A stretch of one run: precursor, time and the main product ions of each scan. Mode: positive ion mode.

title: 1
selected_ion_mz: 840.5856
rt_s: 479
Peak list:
(811.5605, 13%)
(825.5736, 39%)
(825.8214, 87%)
(826.0764, 90%)
(826.3223, 56%)
(826.5779, 35%)
(826.8245, 21%)
(836.5764, 14%)
(836.8318, 65%)
(837.0812, 69%)
(837.3325, 75%)
(837.5802, 53%)
(838.0791, 16%)
(840.5858, 100%)
//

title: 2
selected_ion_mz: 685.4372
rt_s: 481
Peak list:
(172.9540, 1%)
(519.2563, 1%)
(685.4368, 100%)
//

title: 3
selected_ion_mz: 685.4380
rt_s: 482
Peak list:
(172.9530, 1%)
(519.2548, 1%)
(685.4377, 100%)
//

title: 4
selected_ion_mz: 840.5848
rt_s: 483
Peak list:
(811.3244, 18%)
(825.5698, 57%)
(825.8247, 100%)
(826.0739, 95%)
(826.3241, 83%)
(826.5764, 49%)
(826.8243, 20%)
(836.5760, 18%)
(836.8329, 73%)
(837.0803, 74%)
(837.3300, 96%)
(837.5803, 40%)
(837.8307, 28%)
(840.5834, 99%)
//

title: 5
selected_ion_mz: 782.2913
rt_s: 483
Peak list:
(753.2744, 11%)
(767.5292, 53%)
(767.7811, 81%)
(768.0324, 88%)
(768.2836, 52%)
(768.5345, 19%)
(778.5322, 29%)
(778.7865, 44%)
(779.0418, 56%)
(779.2862, 27%)
(779.5419, 29%)
(779.7214, 10%)
(779.7939, 15%)
(782.2935, 100%)
//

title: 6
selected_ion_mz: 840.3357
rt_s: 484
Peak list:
(686.4357, 13%)
(825.5727, 48%)
(825.8236, 96%)
(826.0732, 98%)
(826.3228, 59%)
(826.5753, 31%)
(826.8171, 14%)
(836.5786, 37%)
(836.8284, 51%)
(837.0778, 79%)
(837.3299, 70%)
(837.5742, 52%)
(837.8233, 24%)
(840.3320, 100%)
//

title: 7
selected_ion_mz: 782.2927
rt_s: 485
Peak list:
(116.1101, 13%)
(753.2631, 14%)
(767.5295, 40%)
(767.7774, 68%)
(768.0294, 62%)
(768.2823, 48%)
(768.5334, 23%)
(778.5362, 24%)
(778.7864, 46%)
(779.0382, 64%)
(779.2900, 45%)
(779.5374, 23%)
(779.7807, 9%)
(782.2905, 100%)
//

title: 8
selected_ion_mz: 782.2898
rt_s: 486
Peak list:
(753.0168, 11%)
(753.2628, 14%)
(767.5254, 42%)
(767.7800, 87%)
(767.9154, 9%)
(768.0275, 63%)
(768.2766, 33%)
(768.5351, 18%)
(778.5343, 17%)
(778.7842, 50%)
(779.0330, 49%)
(779.2887, 28%)
(779.5359, 26%)
(782.2872, 100%)
//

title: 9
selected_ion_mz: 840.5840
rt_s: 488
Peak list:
(811.3076, 16%)
(825.5707, 57%)
(825.8234, 97%)
(826.0720, 80%)
(826.3232, 77%)
(826.5707, 46%)
(826.8210, 17%)
(836.5789, 18%)
(836.8300, 69%)
(837.0779, 77%)
(837.3315, 74%)
(837.5792, 61%)
(837.8218, 28%)
(840.5802, 100%)
//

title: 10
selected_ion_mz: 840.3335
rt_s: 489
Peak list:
(825.5731, 70%)
(825.8223, 64%)
(826.0713, 77%)
(826.3232, 67%)
(826.5743, 37%)
(826.8227, 10%)
(836.5810, 34%)
(836.8292, 66%)
(837.0767, 77%)
(837.3235, 62%)
(837.5795, 41%)
(837.8304, 23%)
(838.0820, 12%)
(840.3321, 100%)
//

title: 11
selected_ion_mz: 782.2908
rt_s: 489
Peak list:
(116.1131, 10%)
(753.0228, 11%)
(767.5261, 42%)
(767.7818, 82%)
(768.0323, 57%)
(768.2784, 45%)
(768.5292, 20%)
(768.7798, 16%)
(778.5307, 16%)
(778.7856, 65%)
(779.0366, 70%)
(779.2932, 34%)
(779.5337, 24%)
(782.2892, 100%)
//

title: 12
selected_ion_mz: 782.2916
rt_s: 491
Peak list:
(116.1120, 14%)
(753.2690, 10%)
(767.5283, 51%)
(767.7801, 100%)
(768.0287, 74%)
(768.2827, 54%)
(768.5323, 23%)
(768.7786, 10%)
(778.5316, 18%)
(778.7840, 68%)
(779.0349, 55%)
(779.2852, 38%)
(779.5367, 34%)
(782.2894, 99%)
//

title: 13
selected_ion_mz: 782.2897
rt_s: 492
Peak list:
(116.1107, 20%)
(753.5251, 10%)
(767.5289, 47%)
(767.7770, 70%)
(768.0286, 58%)
(768.2812, 43%)
(768.5314, 26%)
(778.5288, 16%)
(778.7864, 54%)
(779.0348, 57%)
(779.2842, 24%)
(779.5383, 23%)
(779.7415, 11%)
(782.2906, 100%)
//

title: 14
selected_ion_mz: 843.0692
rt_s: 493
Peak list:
(811.3137, 16%)
(811.5611, 17%)
(825.5712, 47%)
(825.8224, 83%)
(826.0720, 76%)
(826.3243, 65%)
(826.5737, 41%)
(826.8210, 17%)
(840.0820, 56%)
(840.3321, 98%)
(840.5822, 100%)
(840.8362, 80%)
(841.0806, 45%)
(841.3346, 16%)
//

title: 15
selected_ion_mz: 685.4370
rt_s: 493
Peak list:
(685.4368, 100%)
//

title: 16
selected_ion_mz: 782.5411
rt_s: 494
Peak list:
(116.1116, 21%)
(753.2676, 12%)
(767.5282, 56%)
(767.7781, 88%)
(768.0297, 98%)
(768.1157, 9%)
(768.2805, 33%)
(768.5275, 26%)
(768.7825, 11%)
(778.7833, 46%)
(779.0342, 47%)
(779.2957, 36%)
(779.5355, 33%)
(782.5417, 100%)
//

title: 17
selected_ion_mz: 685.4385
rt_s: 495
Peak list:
(685.4378, 100%)
//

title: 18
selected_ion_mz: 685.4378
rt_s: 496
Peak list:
(685.4372, 100%)
//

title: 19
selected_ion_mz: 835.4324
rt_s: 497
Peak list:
(173.0550, 2%)
(685.4371, 100%)
(686.4408, 35%)
(687.4427, 10%)
(688.4487, 2%)
//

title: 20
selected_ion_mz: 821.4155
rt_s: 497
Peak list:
(158.1270, 9%)
(685.4374, 100%)
(686.4411, 42%)
(687.4398, 9%)
(767.7784, 3%)
(768.0280, 3%)
(778.7899, 2%)
(782.2878, 4%)
(782.5412, 5%)
(819.0706, 2%)
(819.3216, 2%)
//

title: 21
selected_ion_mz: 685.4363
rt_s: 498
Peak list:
(685.4359, 100%)
//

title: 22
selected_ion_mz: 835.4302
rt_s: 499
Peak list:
(685.4363, 100%)
(686.4395, 47%)
(687.4434, 12%)
//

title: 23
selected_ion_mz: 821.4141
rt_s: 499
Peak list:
(158.1269, 10%)
(685.4358, 100%)
(686.4392, 40%)
(687.4449, 10%)
(688.4400, 2%)
(782.2919, 4%)
(818.8132, 2%)
(819.0658, 3%)
//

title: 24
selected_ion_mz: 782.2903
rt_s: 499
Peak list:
(116.1107, 60%)
(118.0901, 18%)
(124.0557, 16%)
(767.5264, 46%)
(767.7760, 48%)
(768.0289, 46%)
(768.2855, 24%)
(768.5335, 17%)
(778.5285, 17%)
(778.7852, 55%)
(779.0378, 45%)
(779.2895, 27%)
(779.5327, 28%)
(782.2896, 100%)
//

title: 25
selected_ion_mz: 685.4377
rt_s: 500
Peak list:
(685.4372, 100%)
//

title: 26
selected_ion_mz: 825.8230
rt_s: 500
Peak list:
(467.3044, 4%)
(685.4393, 17%)
(686.4399, 85%)
(687.4454, 21%)
(688.4489, 6%)
(767.7825, 5%)
(782.2899, 10%)
(782.5447, 7%)
(811.0618, 7%)
(811.3116, 18%)
(811.5607, 12%)
(811.8085, 8%)
(812.0563, 5%)
(825.8221, 100%)
//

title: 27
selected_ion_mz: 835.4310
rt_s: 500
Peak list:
(173.0524, 2%)
(685.4371, 100%)
(686.4398, 43%)
(687.4457, 11%)
//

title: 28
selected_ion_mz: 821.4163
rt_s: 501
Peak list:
(158.1268, 6%)
(685.4365, 100%)
(686.4402, 42%)
(687.4431, 9%)
(782.0496, 2%)
//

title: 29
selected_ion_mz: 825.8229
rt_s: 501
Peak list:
(165.0873, 5%)
(685.4398, 16%)
(686.4404, 80%)
(687.4457, 21%)
(767.7823, 5%)
(768.0339, 4%)
(782.2899, 9%)
(782.5420, 7%)
(811.0602, 7%)
(811.3090, 15%)
(811.5605, 11%)
(811.8143, 13%)
(812.0620, 5%)
(825.8223, 100%)
//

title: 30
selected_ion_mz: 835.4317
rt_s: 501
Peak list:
(685.4369, 100%)
(686.4412, 40%)
(687.4405, 10%)
//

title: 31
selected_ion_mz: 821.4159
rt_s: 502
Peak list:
(158.1276, 7%)
(685.4379, 100%)
(686.4408, 42%)
(687.4425, 12%)
//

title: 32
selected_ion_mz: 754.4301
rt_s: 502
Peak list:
(88.0763, 3%)
(685.4373, 100%)
(686.4400, 37%)
(687.4446, 11%)
//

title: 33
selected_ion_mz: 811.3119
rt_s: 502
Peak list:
(685.4380, 21%)
(686.4361, 6%)
(753.2643, 13%)
(753.5129, 6%)
(767.5260, 20%)
(767.7763, 26%)
(768.0310, 28%)
(768.2847, 12%)
(768.5237, 10%)
(782.5540, 5%)
(793.5521, 7%)
(796.8091, 6%)
(807.8033, 5%)
(811.3102, 100%)
//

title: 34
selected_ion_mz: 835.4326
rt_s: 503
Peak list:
(685.4388, 100%)
(686.4418, 46%)
(687.4460, 11%)
//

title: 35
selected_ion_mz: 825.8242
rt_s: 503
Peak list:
(165.0883, 5%)
(685.4404, 20%)
(686.4429, 100%)
(687.4435, 32%)
(688.4518, 5%)
(767.7850, 3%)
(782.2956, 4%)
(782.5460, 4%)
(811.3161, 10%)
(811.5640, 9%)
(811.8161, 7%)
(812.0688, 4%)
(823.5602, 3%)
(825.8248, 98%)
//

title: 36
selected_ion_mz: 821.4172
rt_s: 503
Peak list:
(158.1282, 6%)
(685.4395, 100%)
(686.4411, 42%)
(687.4478, 10%)
//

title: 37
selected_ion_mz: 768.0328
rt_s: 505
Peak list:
(102.0937, 19%)
(685.4406, 100%)
(686.4441, 32%)
(687.4478, 9%)
(753.0216, 3%)
(753.2686, 4%)
(753.5256, 5%)
(768.0338, 17%)
//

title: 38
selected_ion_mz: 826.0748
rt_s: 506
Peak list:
(493.3188, 4%)
(685.4398, 16%)
(686.4405, 86%)
(687.4459, 26%)
(688.4441, 5%)
(767.7813, 5%)
(782.2933, 4%)
(782.5394, 6%)
(782.7979, 4%)
(811.0634, 7%)
(811.3116, 10%)
(811.5618, 10%)
(811.8179, 7%)
(826.0745, 100%)
//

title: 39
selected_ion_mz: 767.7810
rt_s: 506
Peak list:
(101.0362, 2%)
(102.0936, 25%)
(685.4373, 100%)
(686.4417, 43%)
(687.4445, 11%)
(688.4538, 3%)
(753.0186, 3%)
(753.2682, 4%)
(753.5193, 5%)
(753.7674, 3%)
(767.7817, 35%)
//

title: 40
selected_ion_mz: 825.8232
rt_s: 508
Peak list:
(685.4370, 19%)
(686.4422, 92%)
(687.4431, 24%)
(688.4435, 5%)
(768.0220, 4%)
(782.0368, 6%)
(782.2855, 6%)
(782.5461, 7%)
(811.0626, 8%)
(811.3108, 11%)
(811.5641, 9%)
(811.8164, 8%)
(812.0632, 4%)
(825.8226, 100%)
//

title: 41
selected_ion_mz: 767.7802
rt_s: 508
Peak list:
(102.0937, 22%)
(415.9252, 2%)
(685.4375, 100%)
(686.4409, 41%)
(687.4447, 10%)
(703.4468, 2%)
(753.0166, 3%)
(753.2681, 5%)
(753.5229, 4%)
(753.7659, 3%)
(767.7794, 35%)
//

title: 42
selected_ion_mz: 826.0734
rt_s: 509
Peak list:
(685.4411, 11%)
(686.4409, 64%)
(687.4431, 21%)
(699.9806, 3%)
(767.7814, 4%)
(768.0309, 5%)
(782.2856, 7%)
(782.5431, 8%)
(782.7937, 4%)
(811.0594, 5%)
(811.3132, 11%)
(811.5593, 11%)
(811.8125, 8%)
(826.0735, 100%)
//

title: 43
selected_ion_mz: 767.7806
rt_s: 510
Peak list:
(101.0359, 3%)
(102.0938, 25%)
(685.4386, 100%)
(686.4413, 41%)
(687.4451, 13%)
(688.4457, 2%)
(753.0161, 3%)
(753.2655, 9%)
(753.5183, 6%)
(753.7685, 3%)
(767.7786, 52%)
//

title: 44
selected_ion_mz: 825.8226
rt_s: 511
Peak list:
(685.4359, 6%)
(686.4393, 38%)
(687.4427, 14%)
(767.7783, 4%)
(768.0297, 4%)
(782.0392, 4%)
(782.2918, 6%)
(782.5413, 7%)
(811.0610, 7%)
(811.3135, 11%)
(811.5601, 10%)
(811.8083, 9%)
(812.0717, 5%)
(825.8216, 100%)
//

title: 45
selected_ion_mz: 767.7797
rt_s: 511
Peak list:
(102.0941, 23%)
(467.3046, 3%)
(496.3231, 3%)
(554.3658, 4%)
(685.4368, 72%)
(686.4423, 25%)
(687.4451, 8%)
(753.0142, 9%)
(753.2652, 12%)
(753.5220, 15%)
(753.7723, 6%)
(754.0192, 3%)
(764.5273, 3%)
(767.7780, 100%)
//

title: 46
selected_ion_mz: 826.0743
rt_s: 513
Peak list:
(686.4433, 20%)
(687.4497, 5%)
(767.7770, 5%)
(768.0284, 6%)
(782.0464, 5%)
(782.2874, 9%)
(782.5455, 8%)
(782.7922, 6%)
(811.0605, 6%)
(811.3106, 12%)
(811.5637, 9%)
(811.8165, 9%)
(812.0601, 4%)
(826.0735, 100%)
//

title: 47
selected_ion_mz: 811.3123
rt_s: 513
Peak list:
(753.2836, 6%)
(753.7705, 9%)
(767.5277, 13%)
(767.7816, 42%)
(768.0283, 37%)
(768.2804, 18%)
(768.5328, 7%)
(782.2881, 8%)
(782.5458, 9%)
(793.3013, 7%)
(807.5682, 7%)
(807.8087, 10%)
(808.3093, 7%)
(811.3117, 100%)
//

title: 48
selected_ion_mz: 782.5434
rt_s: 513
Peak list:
(116.1110, 13%)
(118.0915, 8%)
(254.9651, 7%)
(767.5300, 36%)
(767.7795, 61%)
(768.0318, 59%)
(768.2836, 37%)
(768.5307, 22%)
(778.7900, 27%)
(779.0403, 36%)
(779.2897, 30%)
(779.5350, 17%)
(779.7778, 8%)
(782.5416, 100%)
//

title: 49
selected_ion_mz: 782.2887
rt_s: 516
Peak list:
(116.1113, 15%)
(767.5269, 33%)
(767.7781, 61%)
(768.0282, 45%)
(768.2786, 32%)
(768.5326, 20%)
(778.5355, 16%)
(778.7858, 37%)
(779.0332, 42%)
(779.2856, 24%)
(779.5345, 20%)
(779.7849, 7%)
(780.0419, 6%)
(782.2886, 100%)
//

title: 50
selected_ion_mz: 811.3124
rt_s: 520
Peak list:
(767.5269, 30%)
(767.7811, 54%)
(768.0341, 29%)
(768.2823, 25%)
(768.5370, 20%)
(782.2936, 8%)
(793.3046, 8%)
(793.5507, 10%)
(796.8042, 9%)
(797.0501, 8%)
(807.8109, 10%)
(808.3126, 7%)
(808.5569, 8%)
(811.3140, 100%)
//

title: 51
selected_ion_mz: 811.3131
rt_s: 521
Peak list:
(473.9737, 8%)
(767.5321, 21%)
(767.7806, 45%)
(768.0328, 38%)
(768.2833, 22%)
(768.5458, 16%)
(779.5365, 10%)
(793.2982, 9%)
(793.5493, 15%)
(793.7976, 9%)
(807.5497, 8%)
(807.8077, 10%)
(808.0548, 14%)
(811.3127, 100%)
//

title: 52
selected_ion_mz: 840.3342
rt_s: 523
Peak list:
(686.4418, 15%)
(825.5763, 46%)
(825.8205, 93%)
(826.0731, 79%)
(826.3280, 57%)
(826.5742, 37%)
(836.5777, 39%)
(836.8288, 73%)
(837.0801, 68%)
(837.3261, 62%)
(837.5809, 38%)
(837.8286, 24%)
(838.0822, 13%)
(840.3313, 100%)
//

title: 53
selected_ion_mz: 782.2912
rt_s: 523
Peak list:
(116.1109, 13%)
(435.2717, 5%)
(767.5319, 38%)
(767.7794, 55%)
(768.0297, 54%)
(768.2830, 31%)
(768.5283, 16%)
(778.5393, 15%)
(778.7877, 39%)
(779.0356, 35%)
(779.2851, 41%)
(779.5341, 17%)
(779.7944, 13%)
(782.2888, 100%)
//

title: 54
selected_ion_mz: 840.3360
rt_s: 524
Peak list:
(686.4427, 19%)
(825.5748, 42%)
(825.8249, 96%)
(826.0735, 82%)
(826.3248, 62%)
(826.5742, 27%)
(826.8214, 16%)
(836.5748, 39%)
(836.8307, 53%)
(837.0813, 83%)
(837.3290, 72%)
(837.5772, 43%)
(837.8289, 24%)
(840.3351, 100%)
//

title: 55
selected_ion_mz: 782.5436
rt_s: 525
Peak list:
(116.1108, 11%)
(409.2610, 7%)
(767.5307, 45%)
(767.7800, 61%)
(768.0275, 63%)
(768.2841, 31%)
(768.5329, 19%)
(768.7806, 12%)
(778.7872, 31%)
(779.0335, 31%)
(779.2879, 38%)
(779.5396, 21%)
(779.7914, 8%)
(782.5392, 100%)
//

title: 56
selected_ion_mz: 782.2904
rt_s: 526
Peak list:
(767.5279, 26%)
(767.7822, 45%)
(768.0321, 44%)
(768.2817, 34%)
(768.5380, 11%)
(768.7822, 8%)
(778.5346, 18%)
(778.7867, 35%)
(779.0379, 45%)
(779.2872, 29%)
(779.5363, 22%)
(779.7402, 7%)
(779.7889, 6%)
(782.2921, 100%)
//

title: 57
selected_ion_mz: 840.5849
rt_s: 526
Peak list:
(687.4469, 12%)
(825.5759, 43%)
(825.8268, 74%)
(826.0724, 71%)
(826.3246, 48%)
(826.5752, 31%)
(826.8256, 18%)
(836.8295, 40%)
(837.0796, 55%)
(837.3325, 49%)
(837.5796, 22%)
(837.8334, 19%)
(838.0768, 11%)
(840.5845, 100%)
//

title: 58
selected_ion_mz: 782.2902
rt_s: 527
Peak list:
(116.1105, 8%)
(767.5250, 33%)
(767.7784, 50%)
(768.0301, 40%)
(768.2811, 33%)
(768.5268, 12%)
(768.7788, 6%)
(778.5359, 17%)
(778.7900, 33%)
(779.0370, 41%)
(779.2861, 28%)
(779.5322, 15%)
(779.7871, 12%)
(782.2892, 100%)
//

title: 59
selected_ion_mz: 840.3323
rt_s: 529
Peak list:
(686.4365, 14%)
(782.5387, 11%)
(825.5753, 47%)
(825.8204, 74%)
(826.0726, 74%)
(826.3270, 53%)
(826.5737, 29%)
(836.5720, 29%)
(836.8284, 53%)
(837.0788, 59%)
(837.3275, 49%)
(837.5782, 32%)
(837.8304, 17%)
(840.3321, 100%)
//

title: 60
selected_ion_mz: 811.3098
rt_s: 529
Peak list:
(767.5275, 41%)
(767.7783, 71%)
(768.0251, 50%)
(768.2815, 31%)
(768.7866, 11%)
(782.5433, 9%)
(793.2924, 18%)
(793.5416, 15%)
(796.8018, 11%)
(797.0482, 11%)
(807.8187, 16%)
(808.0560, 11%)
(808.3058, 15%)
(811.3105, 100%)
//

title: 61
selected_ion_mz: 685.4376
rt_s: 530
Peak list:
(685.4374, 100%)
//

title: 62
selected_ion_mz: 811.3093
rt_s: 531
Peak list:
(767.5291, 36%)
(767.7801, 70%)
(768.0301, 77%)
(768.2843, 42%)
(768.5292, 26%)
(768.7849, 15%)
(782.5350, 10%)
(793.0527, 14%)
(793.3004, 12%)
(793.5480, 21%)
(807.8047, 19%)
(808.0611, 15%)
(808.5544, 20%)
(811.3111, 100%)
//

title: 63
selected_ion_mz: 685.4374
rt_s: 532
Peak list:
(685.4369, 100%)
//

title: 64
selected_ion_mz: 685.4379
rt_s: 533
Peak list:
(519.2675, 1%)
(685.4371, 100%)
//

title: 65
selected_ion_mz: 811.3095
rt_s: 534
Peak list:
(767.5295, 39%)
(767.7810, 55%)
(768.0286, 50%)
(768.2817, 35%)
(768.5269, 19%)
(768.7828, 10%)
(793.0460, 12%)
(793.2925, 9%)
(793.5481, 17%)
(807.5454, 9%)
(807.8113, 11%)
(808.0576, 10%)
(808.3030, 12%)
(811.3096, 100%)
//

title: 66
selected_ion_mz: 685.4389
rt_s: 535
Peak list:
(685.4388, 100%)
//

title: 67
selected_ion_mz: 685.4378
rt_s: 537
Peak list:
(685.4372, 100%)
//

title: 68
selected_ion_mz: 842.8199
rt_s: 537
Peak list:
(767.7783, 9%)
(768.0344, 9%)
(825.5719, 44%)
(825.8231, 72%)
(826.0706, 71%)
(826.3217, 57%)
(826.5751, 27%)
(826.8237, 15%)
(827.0715, 8%)
(840.0811, 51%)
(840.3337, 100%)
(840.5838, 85%)
(840.8349, 89%)
(841.0817, 44%)
//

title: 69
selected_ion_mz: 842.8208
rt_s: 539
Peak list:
(767.7780, 6%)
(804.3037, 8%)
(825.5729, 55%)
(825.8229, 87%)
(826.0710, 82%)
(826.3244, 61%)
(826.5723, 34%)
(826.8280, 16%)
(827.0874, 10%)
(840.0806, 56%)
(840.3331, 92%)
(840.5834, 100%)
(840.8345, 77%)
(841.0834, 52%)
//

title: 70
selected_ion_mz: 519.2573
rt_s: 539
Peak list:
(90.9412, 2%)
(104.9589, 8%)
(123.0855, 10%)
(172.9561, 2%)
(176.0383, 3%)
(237.0896, 2%)
(257.0176, 2%)
(320.2400, 2%)
(444.3792, 10%)
(445.3819, 3%)
(446.4033, 3%)
(517.3813, 4%)
(517.4708, 10%)
(519.2575, 100%)
//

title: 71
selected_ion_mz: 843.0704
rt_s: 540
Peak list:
(767.7864, 8%)
(825.5741, 44%)
(825.8221, 85%)
(826.0743, 77%)
(826.3268, 56%)
(826.5745, 31%)
(826.8221, 12%)
(830.0735, 7%)
(840.0847, 54%)
(840.3341, 89%)
(840.5845, 100%)
(840.8365, 83%)
(841.0849, 43%)
(841.3349, 23%)
//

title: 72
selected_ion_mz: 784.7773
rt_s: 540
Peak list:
(172.9536, 3%)
(754.0132, 4%)
(767.5280, 32%)
(767.7795, 44%)
(768.0325, 58%)
(768.2841, 33%)
(768.5330, 13%)
(768.7860, 9%)
(781.7889, 10%)
(782.0409, 53%)
(782.2922, 100%)
(782.5435, 95%)
(782.7941, 59%)
(783.0450, 30%)
//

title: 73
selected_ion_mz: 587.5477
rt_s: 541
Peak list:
(104.9590, 8%)
(156.9604, 4%)
(172.9560, 7%)
(176.0394, 3%)
(176.9915, 2%)
(186.9711, 3%)
(293.1127, 3%)
(514.4536, 3%)
(519.2580, 57%)
(520.2617, 18%)
(521.2698, 3%)
(585.4788, 3%)
(585.5319, 10%)
(587.5476, 100%)
//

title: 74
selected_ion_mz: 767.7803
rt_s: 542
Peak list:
(102.0933, 4%)
(409.2536, 2%)
(415.9299, 3%)
(438.2779, 2%)
(496.3238, 3%)
(525.3491, 2%)
(554.3672, 3%)
(685.4387, 13%)
(686.4389, 7%)
(753.0231, 4%)
(753.2675, 4%)
(753.5116, 6%)
(753.7711, 4%)
(767.7802, 100%)
//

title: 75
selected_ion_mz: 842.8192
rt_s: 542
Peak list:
(767.7768, 10%)
(782.5380, 8%)
(825.5703, 54%)
(825.8251, 89%)
(826.0760, 86%)
(826.3234, 51%)
(826.5707, 31%)
(826.8220, 11%)
(827.0771, 6%)
(840.0806, 52%)
(840.3349, 100%)
(840.5844, 100%)
(840.8353, 81%)
(841.0850, 48%)
//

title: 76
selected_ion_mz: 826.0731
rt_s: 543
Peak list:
(512.6677, 3%)
(686.4386, 6%)
(767.7780, 5%)
(768.0313, 5%)
(768.2830, 5%)
(782.0414, 6%)
(782.2914, 7%)
(782.5427, 6%)
(782.7897, 4%)
(811.0558, 4%)
(811.3085, 8%)
(811.5641, 10%)
(811.8124, 5%)
(826.0720, 100%)
//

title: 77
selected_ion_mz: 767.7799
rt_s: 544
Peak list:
(102.0931, 4%)
(454.9597, 3%)
(467.3062, 2%)
(496.3322, 3%)
(612.4109, 3%)
(685.4371, 13%)
(686.4365, 6%)
(699.4701, 2%)
(753.0179, 4%)
(753.2607, 6%)
(753.3156, 2%)
(753.5260, 5%)
(753.7723, 5%)
(767.7792, 100%)
//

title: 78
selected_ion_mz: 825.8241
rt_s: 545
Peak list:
(686.4359, 5%)
(767.5322, 4%)
(767.7820, 6%)
(782.0391, 5%)
(782.2909, 7%)
(782.5391, 7%)
(782.7902, 6%)
(808.0579, 4%)
(811.0559, 4%)
(811.3129, 10%)
(811.5650, 5%)
(811.8131, 6%)
(822.5709, 4%)
(825.8231, 100%)
//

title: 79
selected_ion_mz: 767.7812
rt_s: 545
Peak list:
(102.0936, 6%)
(380.7390, 2%)
(409.2629, 3%)
(474.3109, 3%)
(525.3501, 3%)
(532.3510, 2%)
(670.4677, 4%)
(685.4370, 12%)
(686.4366, 4%)
(753.0176, 5%)
(753.2628, 4%)
(753.5215, 4%)
(753.7711, 3%)
(767.7809, 100%)
//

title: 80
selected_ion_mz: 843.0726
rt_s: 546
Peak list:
(782.2894, 8%)
(825.5718, 51%)
(825.8227, 94%)
(826.0753, 87%)
(826.3234, 65%)
(826.5737, 24%)
(826.8308, 18%)
(827.0695, 8%)
(840.0845, 59%)
(840.3339, 80%)
(840.5837, 100%)
(840.8362, 76%)
(841.0858, 51%)
(841.3339, 27%)
//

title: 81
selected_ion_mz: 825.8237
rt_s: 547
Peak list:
(686.4413, 7%)
(767.5280, 5%)
(767.7764, 6%)
(768.0292, 7%)
(778.7835, 4%)
(782.0419, 4%)
(782.2939, 7%)
(782.5376, 11%)
(782.7919, 5%)
(783.0467, 4%)
(811.3074, 7%)
(811.5577, 6%)
(811.8117, 4%)
(825.8232, 100%)
//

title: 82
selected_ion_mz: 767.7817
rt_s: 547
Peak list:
(102.0937, 5%)
(254.9656, 3%)
(454.9601, 2%)
(467.3027, 3%)
(496.3293, 4%)
(525.3458, 3%)
(612.4045, 3%)
(685.4365, 12%)
(686.4483, 4%)
(753.0103, 3%)
(753.2692, 8%)
(753.5165, 6%)
(753.7690, 7%)
(767.7799, 100%)
//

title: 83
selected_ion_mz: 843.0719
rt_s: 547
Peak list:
(782.5418, 9%)
(825.5725, 55%)
(825.8235, 86%)
(826.0766, 69%)
(826.3211, 55%)
(826.5698, 32%)
(826.8239, 10%)
(827.0816, 8%)
(840.0817, 41%)
(840.3352, 100%)
(840.5831, 95%)
(840.8339, 76%)
(841.0862, 29%)
(841.3323, 24%)
//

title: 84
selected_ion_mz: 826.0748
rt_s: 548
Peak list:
(686.4446, 8%)
(767.5302, 4%)
(767.7813, 9%)
(768.0285, 8%)
(768.2836, 5%)
(782.0347, 9%)
(782.2918, 7%)
(782.5374, 8%)
(782.7960, 6%)
(811.0590, 4%)
(811.3101, 7%)
(811.5615, 5%)
(812.0676, 4%)
(826.0735, 100%)
//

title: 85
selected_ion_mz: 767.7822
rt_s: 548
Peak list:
(102.0936, 6%)
(435.2833, 4%)
(473.9711, 3%)
(525.3478, 4%)
(591.4987, 2%)
(670.4535, 3%)
(685.4409, 10%)
(686.4388, 5%)
(728.4947, 3%)
(732.6928, 3%)
(753.0179, 6%)
(753.2680, 6%)
(753.5193, 8%)
(767.7814, 100%)
//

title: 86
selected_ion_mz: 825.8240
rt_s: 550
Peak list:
(686.4464, 4%)
(767.5220, 4%)
(767.7776, 8%)
(768.0289, 10%)
(768.2809, 5%)
(782.0345, 4%)
(782.2920, 8%)
(782.5375, 10%)
(782.7889, 5%)
(811.3061, 7%)
(811.5644, 6%)
(811.8158, 7%)
(822.5727, 4%)
(825.8235, 100%)
//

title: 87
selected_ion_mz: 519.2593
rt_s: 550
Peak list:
(104.9582, 5%)
(107.9352, 2%)
(123.0863, 9%)
(162.9725, 2%)
(172.9542, 2%)
(184.8658, 2%)
(214.9466, 2%)
(252.8606, 2%)
(444.3752, 4%)
(446.3945, 4%)
(517.3144, 2%)
(517.3696, 3%)
(517.4687, 7%)
(519.2585, 100%)
//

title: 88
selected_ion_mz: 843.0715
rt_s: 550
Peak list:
(767.7880, 8%)
(782.5428, 12%)
(825.5740, 37%)
(825.8239, 90%)
(826.0743, 94%)
(826.3215, 58%)
(826.5731, 23%)
(826.8255, 10%)
(840.0795, 53%)
(840.3356, 98%)
(840.5836, 100%)
(840.8344, 77%)
(841.0848, 36%)
(841.3402, 19%)
//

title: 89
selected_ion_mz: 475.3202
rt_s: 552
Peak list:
(70.0264, 2%)
(90.9395, 6%)
(104.9588, 15%)
(107.9331, 3%)
(172.9549, 10%)
(176.0387, 2%)
(184.8674, 5%)
(186.9714, 6%)
(189.9469, 2%)
(240.9466, 2%)
(254.9648, 6%)
(473.1983, 3%)
(473.3392, 3%)
(475.3206, 100%)
//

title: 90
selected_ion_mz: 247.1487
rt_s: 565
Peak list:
(70.0247, 3%)
(83.0232, 5%)
(91.0182, 3%)
(107.0257, 7%)
(110.0408, 3%)
(116.0359, 3%)
(120.0499, 10%)
(124.0556, 100%)
(125.0592, 6%)
(148.0596, 16%)
(149.0616, 3%)
(154.0468, 4%)
(165.0867, 11%)
//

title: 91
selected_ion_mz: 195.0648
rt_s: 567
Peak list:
(70.0256, 7%)
(70.9176, 7%)
(72.8977, 15%)
(110.0385, 26%)
(123.0112, 10%)
(131.9316, 18%)
(132.9289, 44%)
(138.0369, 100%)
(142.9247, 15%)
(148.9452, 8%)
(149.9451, 7%)
(150.9406, 34%)
(155.9474, 8%)
(195.0644, 21%)
//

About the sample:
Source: Paenibacillus
MS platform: impact HD
This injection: medium: BHI; material: bacterial culture extract; treatment: coffee extract; time: 48 h
Study: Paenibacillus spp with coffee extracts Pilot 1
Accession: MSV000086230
